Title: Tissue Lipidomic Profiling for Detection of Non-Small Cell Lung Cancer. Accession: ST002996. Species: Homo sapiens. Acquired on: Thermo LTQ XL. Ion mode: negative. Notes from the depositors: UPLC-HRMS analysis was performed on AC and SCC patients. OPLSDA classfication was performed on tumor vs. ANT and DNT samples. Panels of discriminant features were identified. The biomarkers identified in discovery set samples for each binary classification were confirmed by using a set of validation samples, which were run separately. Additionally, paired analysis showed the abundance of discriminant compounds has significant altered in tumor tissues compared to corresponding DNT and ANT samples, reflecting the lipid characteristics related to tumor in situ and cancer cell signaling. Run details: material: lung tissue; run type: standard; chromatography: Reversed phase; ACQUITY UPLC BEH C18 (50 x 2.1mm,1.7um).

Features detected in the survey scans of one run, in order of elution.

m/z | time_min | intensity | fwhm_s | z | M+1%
236.1052 | 13.58 | 8.1e4 | 7 | - | -
423.3274 | 13.58 | 7.1e4 | 6 | - | -
181.0040 | 13.58 | 6.8e4 | 15 | - | -
147.0553 | 13.58 | 6.1e4 | 13 | - | -
249.9638 | 13.60 | 1.2e5 | 27 | - | -
112.9883 | 13.60 | 8.2e4 | 47 | - | -
223.0402 | 13.60 | 7.4e4 | 143 | - | -
146.0237 | 13.62 | 4.2e5 | 12 | - | -
383.3535 | 13.64 | 5.9e4 | 25 | - | -
112.9843 | 13.66 | 1.1e7 | 8 | - | -
146.0237 | 13.68 | 4.1e5 | 7 | - | -
275.0356 | 13.68 | 1.0e5 | 107 | - | -
769.5477 | 13.68 | 5.9e4 | 32 | - | -
795.5637 | 13.70 | 9.5e4 | 32 | - | -
181.0602 | 13.70 | 7.2e4 | 33 | - | -
206.9724 | 13.72 | 1.0e6 | 503 | - | -
126.9038 | 13.74 | 1.1e6 | 9 | - | -
299.0021 | 13.74 | 7.2e4 | 59 | - | -
173.0084 | 13.76 | 1.3e5 | 145 | - | -
792.6342 | 13.78 | 6.3e4 | 13 | - | -
796.5676 | 13.78 | 5.9e4 | 33 | - | -
754.6576 | 13.80 | 1.2e5 | 13 | - | -
649.5534 | 13.80 | 9.0e4 | 17 | - | -
675.5690 | 13.80 | 6.3e4 | 26 | - | -
461.0480 | 13.80 | 6.2e4 | 17 | - | -
822.6457 | 13.82 | 2.1e5 | 13 | 1 | 38
181.0626 | 13.82 | 1.5e5 | 8 | - | -
745.6324 | 13.82 | 1.3e5 | 13 | 1 | 43
744.6293 | 13.82 | 1.2e5 | 13 | - | -
771.6478 | 13.82 | 7.4e4 | 14 | - | -
251.0353 | 13.84 | 4.3e5 | 258 | - | -
827.5899 | 13.84 | 9.9e4 | 44 | - | -
218.9821 | 13.86 | 6.3e4 | 85 | - | -
796.6294 | 13.88 | 3.0e5 | 11 | 1 | 52
141.0194 | 13.88 | 7.2e4 | 44 | - | -
411.0730 | 13.90 | 1.5e5 | 228 | - | -
728.6394 | 13.90 | 1.2e5 | 21 | - | -
718.6134 | 13.90 | 1.1e5 | 13 | 1 | 67
134.9868 | 13.90 | 6.1e4 | 12 | - | -
128.0090 | 13.94 | 7.4e5 | 20 | 1 | 5
736.6081 | 13.94 | 7.1e4 | 13 | - | -
138.0186 | 13.96 | 1.5e5 | 28 | - | -
112.9843 | 14.00 | 1.2e7 | 12 | - | -
840.6549 | 14.00 | 7.3e4 | 8 | - | -
181.0047 | 14.00 | 6.6e4 | 25 | - | -
781.6376 | 14.01 | 8.6e4 | 8 | - | -
126.9039 | 14.03 | 1.2e6 | 16 | - | -
146.0237 | 14.03 | 5.0e5 | 20 | - | -
195.0246 | 14.03 | 3.7e5 | 202 | - | -
806.6507 | 14.03 | 1.2e5 | 9 | 1 | 48
729.6412 | 14.03 | 9.1e4 | 18 | - | -
738.6628 | 14.03 | 9.1e4 | 11 | - | -
138.0186 | 14.05 | 1.3e5 | 33 | - | -
112.9888 | 14.05 | 9.8e4 | 7 | - | -
836.6621 | 14.05 | 9.7e4 | 14 | 1 | 59
479.0605 | 14.05 | 7.1e4 | 21 | - | -
759.6474 | 14.05 | 6.5e4 | 11 | - | -
128.0090 | 14.07 | 8.7e5 | 20 | - | -
780.6335 | 14.07 | 1.7e5 | 11 | - | -
778.6188 | 14.07 | 1.1e5 | 12 | - | -
712.6466 | 14.07 | 7.4e4 | 16 | 1 | 68
319.0230 | 14.07 | 6.8e4 | 51 | - | -
373.1419 | 14.07 | 6.8e4 | 41 | - | -
758.6436 | 14.07 | 6.4e4 | 7 | - | -
698.9119 | 14.09 | 2.5e5 | 93 | - | -
181.0796 | 14.09 | 1.5e5 | 39 | - | -
710.6315 | 14.09 | 9.1e4 | 12 | 1 | 48
429.1255 | 14.11 | 7.9e4 | 7 | - | -
742.6557 | 14.11 | 6.1e4 | 19 | - | -
810.6446 | 14.13 | 1.3e5 | 12 | 1 | 55
724.9109 | 14.13 | 8.7e4 | 23 | - | -
732.6287 | 14.13 | 7.3e4 | 7 | - | -
534.9232 | 14.15 | 6.6e4 | 25 | - | -
779.6214 | 14.15 | 6.6e4 | 15 | - | -
808.9921 | 14.19 | 6.9e4 | 40 | - | -
119.0337 | 14.25 | 8.5e4 | 89 | - | -
112.9843 | 14.27 | 1.2e7 | 6 | - | -
295.0822 | 14.27 | 6.0e4 | 14 | - | -
850.6763 | 14.29 | 1.5e5 | 9 | 1 | 53
794.6496 | 14.29 | 1.2e5 | 11 | 1 | 48
772.6602 | 14.29 | 1.1e5 | 9 | - | -
782.6892 | 14.29 | 9.7e4 | 9 | 1 | 36
694.6364 | 14.29 | 6.7e4 | 8 | - | -
146.0238 | 14.31 | 4.6e5 | 39 | - | -
762.6241 | 14.31 | 8.0e4 | 9 | - | -
354.9519 | 14.31 | 6.9e4 | 19 | - | -
168.0196 | 14.31 | 6.4e4 | 18 | - | -
113.0172 | 14.31 | 6.0e4 | 53 | - | -
181.0626 | 14.33 | 1.7e5 | 35 | - | -
773.6638 | 14.33 | 1.1e5 | 8 | - | -
799.6800 | 14.33 | 6.9e4 | 5 | - | -
824.6613 | 14.35 | 2.4e5 | 8 | 1 | 41
746.6446 | 14.35 | 9.6e4 | 7 | - | -
792.6348 | 14.35 | 7.5e4 | 9 | - | -
756.6733 | 14.37 | 1.2e5 | 8 | - | -
126.9039 | 14.39 | 1.3e6 | 20 | - | -
101.0231 | 14.43 | 9.8e4 | 40 | - | -
764.6392 | 14.45 | 9.6e4 | 8 | - | -
262.8802 | 14.45 | 8.0e4 | 12 | - | -
766.6943 | 14.49 | 8.3e4 | 7 | - | -
